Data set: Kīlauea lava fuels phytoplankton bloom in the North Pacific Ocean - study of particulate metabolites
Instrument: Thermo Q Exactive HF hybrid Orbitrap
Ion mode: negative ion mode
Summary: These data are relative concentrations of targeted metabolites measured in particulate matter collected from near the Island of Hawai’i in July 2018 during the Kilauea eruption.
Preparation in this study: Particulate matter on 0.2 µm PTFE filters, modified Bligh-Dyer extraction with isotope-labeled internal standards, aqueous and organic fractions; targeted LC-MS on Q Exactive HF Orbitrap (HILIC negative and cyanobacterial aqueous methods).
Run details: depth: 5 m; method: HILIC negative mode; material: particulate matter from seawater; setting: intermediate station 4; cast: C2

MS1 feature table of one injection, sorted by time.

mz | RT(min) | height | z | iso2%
60.9666 | 20.38 | 1.2e5 | - | -
348.8816 | 20.38 | 9.1e4 | - | -
96.9686 | 20.39 | 2.2e5 | - | -
237.1244 | 20.41 | 9.3e4 | - | -
163.0617 | 20.43 | 2.3e5 | - | -
92.0243 | 20.43 | 2.3e5 | - | -
98.0236 | 20.43 | 1.2e5 | - | -
165.0186 | 20.43 | 6.4e4 | - | -
125.8993 | 20.44 | 2.6e5 | - | -
227.7197 | 20.44 | 1.3e5 | - | -
156.9424 | 20.46 | 5.9e4 | - | -
103.9884 | 20.47 | 1.3e5 | - | -
348.8699 | 20.49 | 2.2e5 | - | -
122.0349 | 20.50 | 2.0e5 | - | -
250.9225 | 20.50 | 9.3e4 | - | -
107.0433 | 20.50 | 8.7e4 | - | -
111.0189 | 20.50 | 8.0e4 | - | -
264.9432 | 20.52 | 1.3e5 | - | -
61.0270 | 20.53 | 2.1e5 | - | -
171.0668 | 20.53 | 1.2e5 | - | -
145.0511 | 20.55 | 2.9e5 | - | -
130.0401 | 20.55 | 1.2e5 | - | -
190.9182 | 20.57 | 1.1e5 | - | -
117.9276 | 20.58 | 2.5e5 | - | -
107.9331 | 20.58 | 1.1e5 | - | -
249.9705 | 20.58 | 8.8e4 | - | -
258.9113 | 20.60 | 9.6e4 | - | -
271.9010 | 20.60 | 5.9e4 | - | -
61.1145 | 20.61 | 3.2e5 | - | -
130.9826 | 20.61 | 1.5e5 | - | -
227.7169 | 20.61 | 1.2e5 | - | -
560.8766 | 20.61 | 8.6e4 | - | -
91.0290 | 20.63 | 3.0e5 | - | -
213.0736 | 20.63 | 2.2e5 | - | -
81.0446 | 20.63 | 1.6e5 | - | -
149.0461 | 20.63 | 8.2e4 | - | -
161.9793 | 20.63 | 7.0e4 | - | -
60.9798 | 20.64 | 1.1e5 | - | -
60.8694 | 20.66 | 3.4e5 | - | -
98.9657 | 20.66 | 6.7e4 | - | -
114.9352 | 20.67 | 3.6e5 | - | -
228.0700 | 20.67 | 1.1e5 | - | -
117.0397 | 20.67 | 1.1e5 | - | -
139.9370 | 20.67 | 5.4e4 | - | -
214.0804 | 20.69 | 2.5e5 | - | -
63.9995 | 20.69 | 9.0e4 | - | -
129.0547 | 20.69 | 6.8e4 | - | -
60.9739 | 20.70 | 1.6e5 | - | -
85.0282 | 20.70 | 5.7e4 | - | -
61.1146 | 20.72 | 3.6e5 | - | -
237.1245 | 20.74 | 8.6e4 | - | -
327.8755 | 20.74 | 5.5e4 | - | -
125.8991 | 20.77 | 3.2e5 | - | -
60.9668 | 20.77 | 8.9e4 | - | -
124.0506 | 20.78 | 7.1e4 | - | -
212.8343 | 20.84 | 8.8e4 | - | -
213.0736 | 20.87 | 2.1e5 | - | -
283.6295 | 20.87 | 5.6e4 | - | -
152.0344 | 20.87 | 5.2e4 | - | -
140.9646 | 20.91 | 1.2e5 | - | -
171.1383 | 20.91 | 1.1e5 | - | -
60.9570 | 20.92 | 1.9e5 | - | -
61.0270 | 20.92 | 1.9e5 | - | -
60.9668 | 20.92 | 8.2e4 | - | -
250.9226 | 20.92 | 7.7e4 | - | -
256.2364 | 20.92 | 6.2e4 | - | -
114.9351 | 20.94 | 3.4e5 | - | -
125.8988 | 20.94 | 2.1e5 | - | -
117.0396 | 20.94 | 8.3e4 | - | -
63.9995 | 20.94 | 8.2e4 | - | -
68.0129 | 20.95 | 2.6e5 | - | -
159.0668 | 20.95 | 1.1e5 | - | -
107.0240 | 20.95 | 1.1e5 | - | -
95.0239 | 20.95 | 1.0e5 | - | -
60.9787 | 20.95 | 9.9e4 | - | -
172.9762 | 20.95 | 9.7e4 | - | -
195.9469 | 20.95 | 6.7e4 | - | -
81.0446 | 20.97 | 1.3e5 | - | -
123.0553 | 20.97 | 1.1e5 | - | -
110.0348 | 20.97 | 1.0e5 | - | -
82.0398 | 20.97 | 9.3e4 | - | -
218.9696 | 20.98 | 7.1e4 | - | -
189.0774 | 20.98 | 6.6e4 | - | -
61.0021 | 21.00 | 2.9e5 | - | -
207.9530 | 21.00 | 1.1e5 | - | -
61.0039 | 21.00 | 1.0e5 | - | -
190.9181 | 21.00 | 7.2e4 | - | -
60.9793 | 21.01 | 1.2e5 | - | -
65.0132 | 21.03 | 3.3e5 | - | -
136.0507 | 21.03 | 2.1e5 | - | -
61.0097 | 21.03 | 1.3e5 | - | -
150.0664 | 21.03 | 9.8e4 | - | -
237.1246 | 21.03 | 8.9e4 | - | -
61.0168 | 21.06 | 1.9e5 | - | -
125.8990 | 21.08 | 2.4e5 | - | -
96.9764 | 21.09 | 8.5e4 | - | -
283.6296 | 21.09 | 6.0e4 | - | -
143.1068 | 21.12 | 2.1e5 | - | -
157.0116 | 21.12 | 5.6e4 | - | -
227.7158 | 21.14 | 1.3e5 | - | -
250.9224 | 21.14 | 8.4e4 | - | -
194.9055 | 21.14 | 8.2e4 | - | -
111.0189 | 21.14 | 6.1e4 | - | -
191.9752 | 21.17 | 1.8e5 | - | -
157.0511 | 21.17 | 1.4e5 | - | -
150.0664 | 21.17 | 1.1e5 | - | -
145.0510 | 21.18 | 2.9e5 | - | -
68.0129 | 21.18 | 2.4e5 | - | -
61.0271 | 21.18 | 2.1e5 | - | -
131.0353 | 21.18 | 1.8e5 | - | -
130.0401 | 21.18 | 1.5e5 | - | -
118.0400 | 21.18 | 1.4e5 | - | -
133.0510 | 21.18 | 9.5e4 | - | -
149.0460 | 21.18 | 7.5e4 | - | -
160.0508 | 21.18 | 5.9e4 | - | -
82.0398 | 21.20 | 1.2e5 | - | -
212.8725 | 21.20 | 5.3e4 | - | -
227.7198 | 21.21 | 1.4e5 | - | -
61.0094 | 21.23 | 1.1e5 | - | -
250.9222 | 21.25 | 8.8e4 | - | -
61.0359 | 21.26 | 1.7e5 | - | -
61.0169 | 21.28 | 1.7e5 | - | -
60.9668 | 21.28 | 1.3e5 | - | -
249.9705 | 21.28 | 9.2e4 | - | -
94.9631 | 21.29 | 1.4e5 | - | -
266.9402 | 21.29 | 6.0e4 | - | -
150.9586 | 21.31 | 1.6e5 | - | -
104.9852 | 21.31 | 1.4e5 | - | -
171.0669 | 21.31 | 1.1e5 | - | -
283.6296 | 21.31 | 7.6e4 | - | -
199.1699 | 21.31 | 6.2e4 | - | -
214.0802 | 21.32 | 2.3e5 | - | -
118.9652 | 21.32 | 1.9e5 | - | -
81.0446 | 21.34 | 1.0e5 | - | -
129.0547 | 21.35 | 8.0e4 | - | -
60.8694 | 21.37 | 3.3e5 | - | -
200.9114 | 21.37 | 1.9e5 | - | -
227.7163 | 21.37 | 1.3e5 | - | -
145.0510 | 21.38 | 3.2e5 | - | -
157.0511 | 21.38 | 1.4e5 | - | -
108.0192 | 21.38 | 1.4e5 | - | -
159.0667 | 21.38 | 1.3e5 | - | -
107.0240 | 21.38 | 1.0e5 | - | -
136.9413 | 21.38 | 8.8e4 | - | -
158.0075 | 21.42 | 2.9e5 | - | -
226.8750 | 21.42 | 1.4e5 | - | -
237.1247 | 21.42 | 8.2e4 | - | -
111.9363 | 21.43 | 2.8e5 | - | -
190.9181 | 21.43 | 1.1e5 | - | -
207.9529 | 21.43 | 1.0e5 | - | -
171.1383 | 21.45 | 8.2e4 | - | -
188.9304 | 21.45 | 4.9e4 | - | -
214.0811 | 21.46 | 2.3e5 | - | -
60.9741 | 21.46 | 1.3e5 | - | -
186.9328 | 21.48 | 3.3e5 | - | -
149.9618 | 21.48 | 1.8e5 | - | -
224.8775 | 21.49 | 3.2e5 | - | -
63.9995 | 21.49 | 1.0e5 | - | -
148.1123 | 21.49 | 7.0e4 | - | -
189.0777 | 21.52 | 2.8e5 | - | -
73.0282 | 21.52 | 1.8e5 | - | -
172.0619 | 21.52 | 1.6e5 | - | -
152.0345 | 21.52 | 1.5e5 | - | -
89.0232 | 21.52 | 1.3e5 | - | -
119.0605 | 21.52 | 1.1e5 | - | -
112.9982 | 21.54 | 3.5e5 | - | -
88.0028 | 21.54 | 2.8e5 | - | -
138.0188 | 21.54 | 1.9e5 | - | -
124.0030 | 21.54 | 1.7e5 | - | -
109.9985 | 21.54 | 1.3e5 | - | -
128.0092 | 21.54 | 1.3e5 | - | -
136.9983 | 21.54 | 7.3e4 | - | -
140.0093 | 21.56 | 7.6e4 | - | -
